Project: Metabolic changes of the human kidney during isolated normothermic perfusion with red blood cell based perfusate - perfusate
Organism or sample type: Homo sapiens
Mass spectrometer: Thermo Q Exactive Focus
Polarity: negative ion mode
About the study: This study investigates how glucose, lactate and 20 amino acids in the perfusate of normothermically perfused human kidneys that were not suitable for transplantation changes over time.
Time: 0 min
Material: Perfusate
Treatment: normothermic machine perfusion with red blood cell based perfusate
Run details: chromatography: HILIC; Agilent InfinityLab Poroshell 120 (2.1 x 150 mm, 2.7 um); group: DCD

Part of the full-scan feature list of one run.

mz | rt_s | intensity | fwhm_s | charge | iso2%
142.996 | 753 | 2.4e6 | 32 | - | -
286.973 | 753 | 1.1e6 | 21 | - | -
279.945 | 753 | 8.4e5 | 26 | - | -
120.038 | 753 | 8.3e5 | 2 | - | -
580.872 | 753 | 4.3e5 | 16 | - | -
450.980 | 753 | 3.8e5 | 14 | - | -
352.945 | 753 | 3.7e5 | 19 | - | -
551.032 | 753 | 2.8e5 | 10 | - | -
141.017 | 754 | 3.5e8 | 25 | - | -
305.023 | 754 | 1.6e7 | 16 | 1 | -
360.944 | 754 | 7.0e6 | 19 | - | -
387.026 | 754 | 4.4e6 | 14 | 1 | 3
345.015 | 754 | 3.5e6 | 16 | 1 | -
442.948 | 754 | 2.6e6 | 16 | - | -
382.926 | 754 | 2.2e6 | 19 | 1 | -
464.930 | 754 | 1.5e6 | 15 | - | -
469.029 | 754 | 1.2e6 | 13 | - | -
524.951 | 754 | 7.5e5 | 12 | 1 | -
546.932 | 754 | 7.4e5 | 11 | 1 | -
628.935 | 754 | 3.2e5 | 10 | - | -
247.984 | 754 | 2.9e5 | 21 | - | -
116.928 | 754 | 2.9e6 | 15 | - | -
143.021 | 754 | 2.9e6 | 25 | 1 | -
151.026 | 754 | 3.2e5 | 31 | - | -
172.958 | 755 | 9.8e5 | 13 | - | -
410.987 | 755 | 1.4e6 | 15 | - | -
427.018 | 755 | 9.8e5 | 14 | - | -
101.981 | 755 | 4.7e5 | 17 | - | -
166.993 | 755 | 2.8e5 | 25 | - | -
492.990 | 756 | 5.1e5 | 14 | - | -
142.020 | 756 | 1.6e7 | 25 | 1 | -
194.906 | 756 | 1.2e6 | 20 | - | -
140.972 | 756 | 9.0e5 | 16 | - | -
122.022 | 757 | 2.1e6 | 27 | - | -
574.993 | 757 | 3.1e5 | 11 | - | -
181.009 | 757 | 1.6e7 | 26 | 1 | 1
263.012 | 757 | 7.2e6 | 18 | - | -
246.981 | 757 | 4.7e6 | 22 | - | -
127.001 | 757 | 3.6e6 | 25 | - | -
328.984 | 757 | 2.2e6 | 18 | - | -
368.976 | 757 | 6.7e5 | 16 | - | -
404.908 | 757 | 4.9e5 | 17 | - | -
224.999 | 757 | 4.0e5 | 25 | - | -
361.948 | 757 | 3.8e5 | 19 | - | -
532.087 | 757 | 2.9e5 | 20 | - | -
78.959 | 757 | 4.9e5 | 11 | - | -
141.063 | 758 | 6.9e5 | 3 | - | -
158.939 | 758 | 5.3e5 | 23 | - | -
99.006 | 758 | 1.1e7 | 33 | - | -
133.051 | 758 | 3.6e5 | 32 | - | -
258.986 | 761 | 3.5e5 | 29 | - | -
302.902 | 762 | 3.8e5 | 30 | - | -
270.942 | 762 | 5.0e5 | 24 | - | -
204.970 | 763 | 1.9e6 | 26 | - | -
144.975 | 763 | 4.1e5 | 41 | - | -
258.913 | 763 | 1.1e6 | 30 | - | -
368.081 | 763 | 1.1e6 | 39 | - | -
140.974 | 763 | 4.9e5 | 7 | - | -
141.062 | 765 | 7.3e5 | 4 | - | -
218.920 | 765 | 4.5e5 | 33 | - | -
121.031 | 765 | 4.4e5 | 31 | - | -
146.966 | 765 | 9.1e5 | 28 | - | -
176.983 | 766 | 9.5e5 | 39 | - | -
162.960 | 767 | 5.0e5 | 20 | - | -
78.958 | 767 | 4.7e5 | 5 | - | -
236.931 | 768 | 7.1e5 | 35 | - | -
140.970 | 768 | 3.3e5 | 3 | - | -
141.060 | 768 | 4.1e5 | 3 | - | -
78.959 | 770 | 3.4e5 | 7 | - | -
100.985 | 771 | 1.1e6 | 48 | - | -
174.894 | 771 | 2.8e5 | 10 | - | -
292.926 | 772 | 6.5e5 | 48 | - | -
141.063 | 773 | 3.2e5 | 1 | - | -
140.972 | 773 | 3.4e5 | 5 | - | -
78.958 | 774 | 3.8e5 | 10 | - | -
146.046 | 775 | 7.5e5 | 18 | - | -
121.029 | 776 | 4.3e5 | 15 | - | -
115.007 | 776 | 2.9e5 | 299 | - | -
175.060 | 777 | 8.3e5 | 16 | - | -
165.019 | 777 | 2.2e6 | 37 | 1 | -
133.014 | 777 | 3.3e5 | 17 | - | -
147.030 | 777 | 3.2e5 | 18 | - | -
289.104 | 777 | 3.1e5 | 7 | - | -
78.958 | 778 | 3.4e5 | 6 | - | -
191.020 | 779 | 1.4e7 | 21 | - | -
288.072 | 779 | 1.5e6 | 10 | 1 | -
291.083 | 779 | 1.3e6 | 9 | 1 | -
175.018 | 779 | 2.9e5 | 8 | - | -
173.009 | 781 | 8.6e5 | 388 | - | -
78.958 | 781 | 3.2e5 | 8 | - | -
192.023 | 783 | 9.2e5 | 20 | - | -
174.895 | 784 | 3.0e5 | 9 | - | -
78.958 | 785 | 3.4e5 | 5 | - | -
129.019 | 786 | 2.8e5 | 374 | - | -
175.019 | 788 | 2.8e5 | 12 | - | -
78.958 | 789 | 3.2e5 | 1 | - | -
78.958 | 792 | 2.9e5 | 7 | - | -
78.958 | 794 | 2.8e5 | 5 | - | -
78.958 | 797 | 2.8e5 | 2 | - | -
175.017 | 798 | 2.8e5 | 11 | - | -
174.893 | 800 | 2.8e5 | 7 | - | -
100.985 | 803 | 3.8e5 | 59 | - | -
121.031 | 804 | 4.6e5 | 31 | - | -
350.920 | 806 | 8.1e6 | 160 | 1 | -
526.884 | 807 | 2.9e5 | 155 | 1 | 4
462.042 | 808 | 9.3e5 | 241 | - | -
121.031 | 817 | 4.2e5 | 4 | - | -
96.970 | 878 | 3.0e5 | 539 | - | -
184.136 | 960 | 1.3e6 | 23 | - | -
145.098 | 983 | 6.6e5 | 60 | 1 | -
392.876 | 1001 | 4.0e5 | 308 | - | -
119.035 | 1020 | 2.0e7 | 822 | - | -
121.031 | 1063 | 6.6e5 | 405 | - | -
120.038 | 1091 | 9.3e5 | 496 | - | -
275.882 | 1105 | 3.8e5 | 328 | - | -
274.882 | 1107 | 3.7e6 | 344 | - | -
227.005 | 1110 | 1.1e6 | 349 | - | -
112.985 | 1123 | 6.0e5 | 558 | - | -
352.859 | 1127 | 3.5e5 | 49 | - | -
155.002 | 1128 | 8.4e6 | 611 | - | -
234.923 | 1130 | 2.4e6 | 62 | - | -
330.911 | 1130 | 7.8e5 | 58 | - | -
252.934 | 1131 | 2.2e6 | 65 | - | -
312.901 | 1131 | 3.9e5 | 55 | - | -
166.984 | 1132 | 2.2e6 | 420 | - | -
156.998 | 1134 | 2.9e5 | 531 | - | -
156.001 | 1135 | 4.2e5 | 541 | - | -
315.041 | 1149 | 6.8e5 | 62 | - | -
195.906 | 1151 | 1.7e6 | 117 | 1 | -
216.854 | 1151 | 3.9e5 | 64 | - | -
196.903 | 1157 | 4.7e5 | 88 | - | -
291.083 | 1159 | 6.0e5 | 54 | - | -
194.906 | 1160 | 1.1e7 | 117 | - | -
288.073 | 1160 | 2.3e6 | 63 | 1 | -
272.883 | 1160 | 9.9e5 | 100 | - | -
192.911 | 1160 | 5.4e5 | 113 | - | -
284.920 | 1160 | 3.7e5 | 79 | - | -
289.104 | 1177 | 3.2e5 | 64 | - | -
166.054 | 1182 | 3.3e6 | 522 | - | -
286.078 | 1198 | 7.7e6 | 278 | 1 | -
247.990 | 1198 | 4.0e5 | 78 | - | -
172.958 | 1221 | 1.1e6 | 201 | - | -
235.953 | 1225 | 1.1e6 | 124 | - | -
94.981 | 1229 | 4.5e6 | 484 | - | -
115.007 | 1287 | 8.3e5 | 95 | - | -
115.007 | 1317 | 1.0e6 | 30 | - | -
135.971 | 1334 | 4.6e5 | 189 | - | -
116.928 | 1350 | 2.7e6 | 258 | - | -
117.929 | 1350 | 3.2e5 | 250 | - | -
256.236 | 1362 | 4.7e5 | 151 | - | -
149.072 | 1364 | 3.9e5 | 139 | - | -
149.108 | 1365 | 3.1e5 | 115 | - | -
136.892 | 1369 | 3.3e5 | 107 | - | -
134.895 | 1371 | 1.2e6 | 107 | - | -
82.030 | 1371 | 2.4e6 | 197 | - | -
255.233 | 1371 | 2.7e6 | 151 | - | -
163.088 | 1371 | 4.4e5 | 135 | - | -
213.078 | 1372 | 5.4e5 | 224 | - | -
186.104 | 1373 | 1.7e6 | 200 | - | -
158.072 | 1373 | 6.4e5 | 184 | - | -
212.075 | 1373 | 5.2e6 | 245 | - | -
216.854 | 1374 | 4.3e5 | 91 | - | -
182.093 | 1378 | 7.7e5 | 115 | - | -
200.119 | 1378 | 5.0e5 | 181 | - | -
138.013 | 1378 | 4.3e5 | 188 | - | -
133.077 | 1379 | 3.7e5 | 147 | 1 | -
283.264 | 1379 | 1.4e6 | 125 | - | -
115.007 | 1380 | 1.1e6 | 63 | - | -
147.093 | 1380 | 8.8e5 | 158 | - | -
73.029 | 1380 | 8.5e5 | 665 | - | -
117.004 | 1380 | 4.4e5 | 134 | - | -
109.041 | 1380 | 3.7e5 | 158 | - | -
161.913 | 1442 | 1.1e6 | 29 | - | -
216.854 | 1442 | 1.1e6 | 29 | - | -
134.895 | 1443 | 6.5e5 | 30 | - | -
117.929 | 1446 | 7.0e5 | 30 | 1 | -
116.928 | 1447 | 5.9e6 | 29 | - | -
248.973 | 1492 | 5.1e6 | 5 | 1 | -
161.913 | 1492 | 3.1e6 | 4 | - | -
212.075 | 1492 | 2.9e6 | 8 | 1 | -
116.928 | 1492 | 2.6e6 | 4 | - | -
146.966 | 1492 | 6.3e5 | 8 | - | -
349.074 | 1492 | 6.1e5 | 12 | 1 | 5
283.264 | 1492 | 5.1e5 | 12 | 1 | 2
216.854 | 1492 | 4.4e5 | 4 | - | -
124.984 | 1492 | 3.7e5 | 6 | - | -
162.914 | 1492 | 3.4e5 | 4 | 1 | -
133.066 | 1492 | 3.0e5 | 10 | - | -
243.899 | 1493 | 1.1e6 | 2 | - | -
194.906 | 1493 | 8.3e5 | 2 | - | -
172.958 | 1493 | 5.3e5 | 2 | - | -
245.895 | 1493 | 4.2e5 | 2 | 1 | 13
244.897 | 1493 | 4.0e5 | 2 | 1 | 2
